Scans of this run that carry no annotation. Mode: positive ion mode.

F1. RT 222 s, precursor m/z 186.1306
{"mzs": [100.0714, 107.0252, 139.0733, 145.1022, 149.1317, 153.0547, 163.1146, 168.1474, 181.1240, 186.1298], "intensities": [99, 76, 80, 236, 108, 108, 839, 104, 88, 1000]}

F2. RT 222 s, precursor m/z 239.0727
{"mzs": [95.0875, 131.0305, 220.2073, 221.1038, 221.1354, 221.1917, 237.2274], "intensities": [118, 1000, 46, 226, 64, 82, 87]}

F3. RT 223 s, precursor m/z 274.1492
{"mzs": [75.0422, 91.0408, 111.1181, 126.0766, 166.1157, 201.1224, 205.0775, 234.0367, 240.1448, 243.0441], "intensities": [226, 1000, 288, 226, 212, 288, 243, 212, 226, 212]}

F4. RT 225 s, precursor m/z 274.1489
{"mzs": [75.0441, 91.0402, 131.0372, 166.1055, 183.1031, 239.1254, 240.1561, 243.0847, 256.2387, 256.2714], "intensities": [134, 1000, 138, 140, 143, 134, 145, 141, 130, 116]}

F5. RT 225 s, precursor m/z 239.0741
{"mzs": [83.0818, 97.0246, 123.1146, 131.0317, 139.0426, 195.0160, 203.1313, 223.1281, 233.0686], "intensities": [126, 195, 106, 1000, 168, 99, 148, 151, 151]}

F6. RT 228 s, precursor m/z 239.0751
{"mzs": [96.9908, 99.0007, 101.0612, 122.0544, 131.0313, 172.0625, 198.9649, 203.0942, 223.0220, 230.1334], "intensities": [115, 126, 110, 97, 1000, 65, 58, 145, 67, 58]}

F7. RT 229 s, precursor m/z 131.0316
{"mzs": [112.0761, 113.0644, 113.9624, 131.0309], "intensities": [132, 273, 388, 1000]}

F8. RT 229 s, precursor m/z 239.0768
{"mzs": [112.0794, 131.0309, 157.0489, 167.1096, 172.9499, 197.0149, 203.1497, 221.0078, 221.1821, 239.0790], "intensities": [110, 1000, 123, 155, 80, 168, 133, 74, 137, 90]}

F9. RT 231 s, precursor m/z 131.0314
{"mzs": [99.0056, 113.9623, 131.0317], "intensities": [264, 239, 1000]}

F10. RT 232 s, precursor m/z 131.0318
{"mzs": [99.0070, 112.9912, 131.0320], "intensities": [150, 72, 1000]}

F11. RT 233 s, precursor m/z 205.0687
{"mzs": [99.0056, 133.0162, 146.9941, 161.0106, 169.1223, 175.0179, 182.1326, 187.0873, 205.0680], "intensities": [1000, 172, 91, 146, 154, 505, 115, 99, 362]}

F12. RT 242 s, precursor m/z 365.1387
{"mzs": [103.0732, 129.0513, 167.0737, 188.0009, 204.9887, 265.1059, 331.2353, 334.9621, 338.0000, 359.2624], "intensities": [642, 776, 791, 657, 1000, 731, 925, 642, 821, 671]}

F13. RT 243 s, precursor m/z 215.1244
{"mzs": [155.9577, 181.1181, 213.1310, 215.1245], "intensities": [142, 109, 74, 1000]}

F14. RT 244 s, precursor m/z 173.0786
{"mzs": [99.0079, 102.0532, 131.0321, 132.9734, 155.1054, 157.0862, 173.0793], "intensities": [102, 108, 146, 94, 38, 63, 1000]}

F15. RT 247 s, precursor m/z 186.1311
{"mzs": [75.0466, 115.0064, 121.0993, 123.0860, 127.1057, 146.9781, 163.1165, 181.1259], "intensities": [621, 572, 372, 421, 90, 317, 1000, 338]}

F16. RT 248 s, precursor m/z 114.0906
{"mzs": [113.0733, 114.0534, 114.0901], "intensities": [268, 137, 1000]}

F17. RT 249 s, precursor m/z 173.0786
{"mzs": [109.1024, 113.0974, 131.0389, 136.1282, 173.0804], "intensities": [117, 117, 31, 142, 1000]}

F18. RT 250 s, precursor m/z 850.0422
{"mzs": [225.1151, 227.9561, 232.9848, 254.9787, 257.9518, 523.9576, 563.9951, 641.7245, 765.9148, 808.0044], "intensities": [152, 147, 129, 138, 147, 163, 265, 129, 131, 1000]}

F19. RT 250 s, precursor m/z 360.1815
{"mzs": [163.0775, 203.0601, 219.0350, 222.1484, 225.0350, 261.1070, 299.2563, 315.1781, 343.1480, 357.1480], "intensities": [1000, 185, 285, 205, 169, 201, 217, 169, 209, 165]}

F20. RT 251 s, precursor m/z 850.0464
{"mzs": [228.9122, 250.1073, 299.9250, 308.9941, 319.9369, 548.9619, 675.9960, 807.9126, 808.0045, 809.0015], "intensities": [126, 141, 157, 153, 279, 131, 243, 203, 1000, 172]}

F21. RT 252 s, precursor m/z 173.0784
{"mzs": [172.0363, 172.0708, 172.1326, 173.0777], "intensities": [94, 110, 103, 1000]}

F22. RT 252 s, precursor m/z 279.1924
{"mzs": [99.0063, 130.0225, 141.0727, 149.0230, 161.1343, 173.0405, 174.0491, 175.0367, 233.1323, 279.1888], "intensities": [214, 69, 59, 122, 69, 1000, 61, 54, 221, 170]}

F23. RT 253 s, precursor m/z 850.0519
{"mzs": [173.9921, 254.9784, 319.9448, 360.9376, 471.9638, 675.9862, 687.0532, 808.0005, 808.9999, 850.0588], "intensities": [73, 61, 118, 58, 66, 155, 63, 1000, 286, 132]}

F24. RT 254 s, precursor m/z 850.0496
{"mzs": [238.9594, 259.0759, 295.9329, 387.2191, 544.0344, 563.9678, 753.2208, 808.0027, 809.0041, 850.0533], "intensities": [143, 146, 181, 211, 152, 406, 146, 1000, 304, 564]}

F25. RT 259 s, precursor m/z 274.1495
{"mzs": [91.0400, 166.0891, 166.0974, 166.1143, 241.0826, 245.9790, 257.1099, 263.0468, 272.2237, 274.1485], "intensities": [1000, 85, 112, 141, 144, 213, 53, 173, 168, 66]}

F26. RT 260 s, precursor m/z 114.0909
{"mzs": [90.9413, 114.0927], "intensities": [90, 1000]}

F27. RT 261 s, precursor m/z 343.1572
{"mzs": [163.0743, 164.0832, 239.2305, 255.1188, 279.2238, 281.0999, 289.1699, 308.8579, 313.1685, 317.2077], "intensities": [1000, 199, 207, 199, 214, 158, 195, 177, 165, 214]}

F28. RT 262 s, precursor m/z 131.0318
{"mzs": [97.0257, 113.0609, 113.9647, 131.0320], "intensities": [74, 89, 74, 1000]}

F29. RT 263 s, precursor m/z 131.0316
{"mzs": [99.0050, 113.9869, 129.0567, 131.0323], "intensities": [55, 80, 81, 1000]}

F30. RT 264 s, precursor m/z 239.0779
{"mzs": [96.9947, 97.1018, 131.0313, 149.0446, 163.1156, 172.0647, 181.1214, 221.1225, 223.1229], "intensities": [298, 125, 1000, 95, 131, 87, 82, 113, 60]}

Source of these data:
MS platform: maXis
Study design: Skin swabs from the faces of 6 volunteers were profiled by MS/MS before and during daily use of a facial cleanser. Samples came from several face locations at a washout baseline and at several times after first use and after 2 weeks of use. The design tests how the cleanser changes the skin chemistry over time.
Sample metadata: run type: blank
Data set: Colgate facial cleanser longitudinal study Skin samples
